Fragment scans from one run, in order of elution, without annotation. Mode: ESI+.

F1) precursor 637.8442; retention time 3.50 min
229.1551 100
583.3133 30
634.2946 25
355.1636 16
545.3120 16
584.3199 15
230.1631 15
185.1697 14
186.0905 13
362.8321 12
470.5681 12
213.1650 11
573.8000 11
635.2811 11
585.3585 11
572.2995 10
517.3080 10
185.1409 9
341.2155 9
421.0622 9
241.1373 9
303.1672 9
457.8210 9
611.2151 9
188.1438 9
334.1581 8
383.1811 8
466.2368 8

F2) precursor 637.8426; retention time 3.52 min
229.1560 100
583.3075 29
545.3115 18
226.1198 16
230.1649 15
213.1572 13
358.2022 11
188.1432 11
635.3080 11
355.1631 10
460.1785 10
468.2347 10
258.1193 10
178.0847 10
341.2095 9
501.8540 8
546.3150 8
565.2993 7
163.0462 7
230.1100 7
330.1714 7
340.1849 7
354.0547 7
637.8505 7
129.1060 7
472.7782 7
592.7360 6
343.1620 6

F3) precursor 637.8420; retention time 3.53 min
229.1543 100
545.3056 26
583.3071 25
230.1581 19
355.1673 16
305.1631 15
584.3030 14
635.2668 14
358.2006 13
636.3018 13
228.1339 11
417.2445 11
594.3131 11
101.0748 11
213.1581 11
186.0925 10
333.1433 10
398.2456 10
185.1644 9
120.0806 9
472.9786 9
494.1994 9
366.9671 8
322.1838 8
599.8508 8
287.1508 8
517.2976 8
364.1979 8

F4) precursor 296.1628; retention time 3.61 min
124.0744 100
125.0819 85
296.1609 64
212.1315 31
211.1223 30
283.1454 18
180.1047 16
285.1611 16
287.1627 14
126.0829 11
272.1656 11
196.0969 9
210.1143 8
267.1645 8
269.1328 8
186.1309 7
95.0836 7
109.0529 7
239.1255 6
234.1214 6
81.0586 6
164.0703 6
136.0625 6
197.0155 6
284.1481 6
225.1369 5
208.0967 5
226.1381 5

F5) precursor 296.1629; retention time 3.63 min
124.0758 100
125.0814 100
296.1613 75
211.1239 18
285.1497 16
126.0911 16
270.1300 16
110.0576 15
136.0736 12
225.1429 12
191.0292 11
257.1423 10
269.1308 10
96.0794 9
98.0645 9
155.1049 9
263.1228 9
210.1063 9
164.0724 8
166.0904 8
245.1325 8
218.0918 7
279.1585 7
286.1709 7
286.7047 7
283.1433 7
195.0913 7
219.0204 7

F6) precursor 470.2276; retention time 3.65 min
345.1462 100
470.2314 33
180.0992 14
346.1425 13
285.1614 12
344.1700 12
379.2864 12
213.1336 11
253.1933 11
339.2189 11
468.2518 11
419.2179 10
200.1589 10
347.1512 10
397.3163 9
191.0229 9
410.9303 9
183.8649 9
124.0750 8
270.1392 8
433.3280 8
287.2008 8
164.0728 8
211.1272 8
323.8598 8
80.8711 7
185.1318 7
159.0994 7

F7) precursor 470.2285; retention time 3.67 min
345.1458 100
470.2268 39
468.2182 19
346.1482 18
468.2606 13
344.1769 9
397.3127 9
317.1471 8
399.1215 7
415.3233 6
270.1358 6
303.1634 6
180.0994 5
357.0427 5
373.2778 5
333.1514 5
174.9430 5
427.7678 5
468.3200 5
423.2103 5
130.0698 4
271.0672 4
285.1157 4
467.2825 4
171.1167 4
354.0058 4
354.2435 4
430.9702 4

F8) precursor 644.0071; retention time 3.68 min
644.0121 100
640.9931 12
241.0502 10
633.8175 10
522.2188 10
605.7097 9
291.1722 9
516.2128 9
551.7476 9
615.1624 9
352.0851 8
312.0145 8
456.9854 8
592.5944 8
641.3118 8
466.2693 8
468.1126 8
506.0080 8
322.1515 8
633.2787 8
135.0997 7
309.0434 7
368.9983 7
187.0841 7
302.1104 7
538.7847 7
205.0772 7
515.1299 7

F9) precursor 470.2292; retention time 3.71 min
345.1438 100
346.1512 24
397.3089 11
468.2447 9
468.3193 9
344.1758 8
269.1936 7
287.1998 7
413.3096 7
431.3254 7
317.1393 6
166.0465 6
327.1136 6
345.0985 6
467.3419 6
135.1135 5
180.1025 5
251.1799 5
374.1575 5
270.7742 5
346.1886 5
414.3100 5
142.0832 5
171.1193 5
347.1508 5
415.3348 4
231.1306 4
380.2022 4

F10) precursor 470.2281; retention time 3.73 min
345.1463 100
470.2263 34
346.1454 15
359.2773 11
346.1873 7
255.2072 6
397.3056 6
124.1197 5
211.1225 5
431.3235 5
255.1210 5
467.2820 5
317.1444 5
356.2653 5
405.6744 5
406.1208 4
345.0716 4
220.0818 4
468.2403 4

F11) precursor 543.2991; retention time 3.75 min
421.2355 100
298.1714 86
543.2981 77
419.2233 67
420.2227 27
156.0754 26
406.2116 23
422.2520 21
297.1619 21
271.1520 19
180.1031 15
295.1485 14
355.2602 13
119.0875 13
206.0806 12
494.6531 12
541.2681 12
494.9760 12
263.0240 12
333.1801 11
365.0813 11
344.1784 11
474.3319 11
227.1183 11
241.1404 11
214.9107 10
428.5170 10
419.1559 10

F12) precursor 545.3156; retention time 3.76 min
543.3002 100
271.1420 87
298.1765 82
420.2299 74
421.2336 74
422.2435 70
419.2190 64
110.0708 31
423.2493 29
301.1565 27
543.2492 27
282.1474 26
303.1699 25
500.5482 25
225.1022 25
280.2558 22
295.1350 22
159.0052 20
394.2010 20
510.3374 20
140.0713 20
297.1655 20
512.2556 20
224.1273 19
351.2605 19
497.9390 19
291.0929 19
389.0349 19

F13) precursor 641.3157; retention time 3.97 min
208.0966 100
280.1190 96
393.1647 96
308.1088 91
398.2095 90
181.1040 88
622.0248 87
180.1003 78
303.1677 77
639.3140 71
430.3203 69
516.2268 66
571.1588 64
621.2930 64
262.1144 56
399.2094 55
124.0737 52
231.1170 52
434.2104 52
273.1215 51
334.1202 49
274.1267 48
498.2206 48
605.3111 48
493.2123 47
565.7956 47
206.0993 45
481.2260 44

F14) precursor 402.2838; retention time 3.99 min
402.2886 100
124.0732 24
190.0927 24
367.9893 19
147.1233 18
171.1185 15
377.0037 14
373.2103 11
171.1446 10
180.1009 10
214.0596 10
158.1028 10
213.0918 10
341.9506 10
360.1128 10
295.2299 10
155.1468 9
176.1509 9
83.0841 9
162.9149 9
215.2656 9
341.2717 9
347.9337 9
149.1344 8
291.2342 8
379.0027 8
131.0787 8
137.1209 8

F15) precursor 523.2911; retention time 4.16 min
398.2097 100
523.2918 35
399.2068 25
521.3958 17
275.1371 15
485.3755 12
501.2296 12
274.1310 10
483.2583 10
411.2224 10
465.2420 10
429.2290 9
430.2394 8
397.2954 8
338.1538 7
303.1682 6
421.0794 6
213.1004 6
449.3024 5
462.2523 5
151.0936 5
237.1739 5
269.8217 5
321.2665 5
330.1316 5
393.2060 5
507.7949 5
271.1498 5

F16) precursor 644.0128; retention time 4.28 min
644.0097 100
623.2420 16
316.9370 15
439.1780 13
641.2758 13
375.4630 13
602.0223 13
316.1161 12
173.0935 12
385.1416 12
641.2432 12
303.1022 11
344.1916 11
131.0021 11
222.9717 11
377.1545 11
437.3013 11
486.9058 11
336.1493 10
438.0927 10
623.0224 10
627.2788 10
297.2164 10
301.0954 10
339.1462 10
603.7522 10
634.2648 10
451.0771 10

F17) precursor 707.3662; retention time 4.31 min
417.1978 100
292.1163 96
290.1001 63
343.1666 61
415.1903 37
418.2012 28
250.1068 27
592.3235 26
591.3190 26
274.1046 22
232.0937 20
416.1923 15
496.0104 14
291.1825 13
179.0977 12
192.1115 12
705.3299 12
241.8901 11
248.1148 11
293.1288 11
544.6082 11
582.2775 11
491.3038 10
300.1092 10
399.1949 10
583.2753 10
644.0121 10
341.0420 9

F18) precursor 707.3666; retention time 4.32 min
417.2007 100
415.1880 63
292.1188 54
343.1647 40
591.3106 31
644.0128 29
399.1981 26
293.1241 19
416.1871 18
290.1012 17
582.2686 17
344.1670 13
192.1022 12
457.1935 12
705.3390 11
591.2231 11
206.0826 11
645.0248 11
272.0831 10
170.0950 10
276.1345 10
415.1082 10
220.0979 9
250.1002 8
381.0791 8
430.9960 8
130.0776 8
234.1200 8

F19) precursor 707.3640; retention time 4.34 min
417.2024 100
292.1177 99
591.3171 49
415.1843 29
418.2057 25
344.1680 21
343.1692 18
399.1939 17
293.1209 15
220.0980 14
592.3118 13
644.0083 13
250.1093 11
192.1023 10
391.7089 9
457.1945 9
206.0822 7
330.1621 7
246.1134 7
703.7073 7
704.3488 7
303.1440 6
249.1020 6
291.1369 6
226.1406 6
458.4311 6
614.5489 6
269.9284 6

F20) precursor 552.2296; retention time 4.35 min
529.2152 100
431.2520 29
530.2102 26
413.2367 24
493.1919 18
395.2237 16
531.2203 16
511.2096 12
414.2429 11
396.2439 10
358.2744 10
511.1726 9
509.1892 8
378.2205 8
528.1876 8
387.2204 7
245.1461 7
348.0559 7
548.2206 7
251.1455 7
502.1166 7
396.2096 7
527.2082 7
137.1406 6
236.1044 6
343.0674 6
373.2024 6
133.0993 6

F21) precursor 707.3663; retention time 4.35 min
292.1185 100
417.2007 99
418.2035 53
343.1667 49
591.3198 36
415.1867 35
293.1226 26
250.1118 24
399.1906 19
192.1004 17
294.1312 16
206.0843 13
290.1006 13
344.1691 12
457.2112 11
251.1109 11
276.1306 11
198.0903 10
583.2883 10
430.2001 10
214.0892 10
642.5008 10
419.2129 10
647.3378 9
275.1133 8
593.3238 8
529.2123 8
543.1262 7

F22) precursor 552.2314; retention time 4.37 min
529.2126 100
511.2058 46
431.2525 27
493.1925 27
413.2325 25
530.2158 25
395.2211 25
531.2156 23
512.1858 15
396.2297 12
494.1949 12
269.1063 11
175.1469 11
163.1461 10
414.2380 10
137.0414 9
136.9188 9
373.1756 9
513.0952 8
514.1888 8
229.1817 8
430.2242 8
432.2500 8
547.2122 7
507.2273 7
140.8297 7
386.0818 6
449.2561 6

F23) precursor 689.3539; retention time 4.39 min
276.1247 100
399.1930 95
439.1861 74
395.1959 44
689.3535 39
564.2737 35
440.1923 28
400.2047 25
274.1045 24
301.1552 22
315.1756 21
565.2693 14
277.1294 13
396.2033 13
275.1067 11
335.1797 11
269.1283 11
291.1658 10
230.1190 10
243.1468 10
303.1715 9
400.8355 9
180.1082 9
399.1384 9
578.0199 9
258.1134 8
421.1657 8
335.0013 8

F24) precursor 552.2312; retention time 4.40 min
529.2145 100
413.2355 82
493.1935 46
395.2249 42
511.2048 39
432.2482 30
530.2205 27
414.2386 25
431.2459 24
269.1045 19
512.2050 15
201.1656 13
161.1332 12
449.2568 11
547.2275 11
531.2131 10
547.2062 9
305.1299 9
130.0639 9
237.0761 8
149.1316 7
319.1656 7
494.2103 7
493.1342 7
450.2528 7
237.9896 6
307.1307 6
458.1412 6

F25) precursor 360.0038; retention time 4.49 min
358.2822 100
174.1244 16
202.1745 16
163.1515 11
261.0552 11
133.1066 11
357.2739 11
149.0593 9
218.2012 9
162.1403 8
181.0935 8
208.1408 8
215.8501 8
319.0268 8
210.9022 8
176.1489 8
341.2418 8
96.0875 7
177.1638 7
351.1669 7
294.0406 7
135.1154 7
158.1139 7
203.0101 7
159.0489 7
302.2214 7
325.1880 7
132.0841 6

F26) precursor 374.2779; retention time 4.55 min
355.2635 100
356.2664 31
239.1799 11
374.2781 10
159.1170 9
245.1560 7
213.1649 7
337.2534 6
254.2036 5
145.1015 5
185.1319 4
157.1018 4

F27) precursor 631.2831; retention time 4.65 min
631.2808 100
365.1404 61
347.1284 43
240.0547 27
180.1035 22
348.1327 19
224.0594 18
401.1346 18
303.1667 17
258.0635 15
222.0471 15
508.2079 14
254.0705 13
329.1209 10
377.1393 10
452.1821 9
236.0598 8
506.1979 8
242.0705 8
381.1101 8
382.1201 8
357.1151 8
366.1466 8
359.1325 7
331.1283 6
400.1338 6
402.1412 6
343.1424 5

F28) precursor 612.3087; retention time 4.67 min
313.1530 100
202.0837 54
325.1529 44
180.1025 40
303.1703 38
365.1400 13
347.1295 13
314.1562 11
146.0585 10
490.2318 9
326.1575 7
304.1762 6
593.3373 6
468.2476 6
281.1625 5
367.1642 5
343.1644 5
190.0843 4

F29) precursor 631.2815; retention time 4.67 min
631.2831 100
365.1402 25
347.1281 24
508.2090 17
303.1717 13
180.1015 12
329.1172 11
348.1300 10
452.1854 9
366.1417 8
258.0652 7
240.0596 6
222.0443 6
401.1394 6
506.1976 6
341.1163 5
236.0644 4
399.1234 4
377.1424 4
524.2007 4
507.1989 4
210.0468 3
378.1429 3
382.1143 3
204.0359 3
400.1311 3
196.0726 3
499.2028 3

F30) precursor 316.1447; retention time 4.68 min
180.1024 100
240.0544 24
303.1721 23
222.0469 20
124.0737 13
242.0736 7
258.0660 7
316.1455 7
181.1030 7
166.0876 6
304.1736 6
214.0751 5
204.0340 5
138.0888 5
121.0873 4
178.0565 4

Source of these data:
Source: Homo sapiens
Mass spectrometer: impact
Extract: ethanol-water (9:1)
Time: day 18
Clinical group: healthy
Method: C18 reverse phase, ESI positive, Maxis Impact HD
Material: feces
Project: Malawi Legume Study
Tags: Stool, metabolomics
Accession: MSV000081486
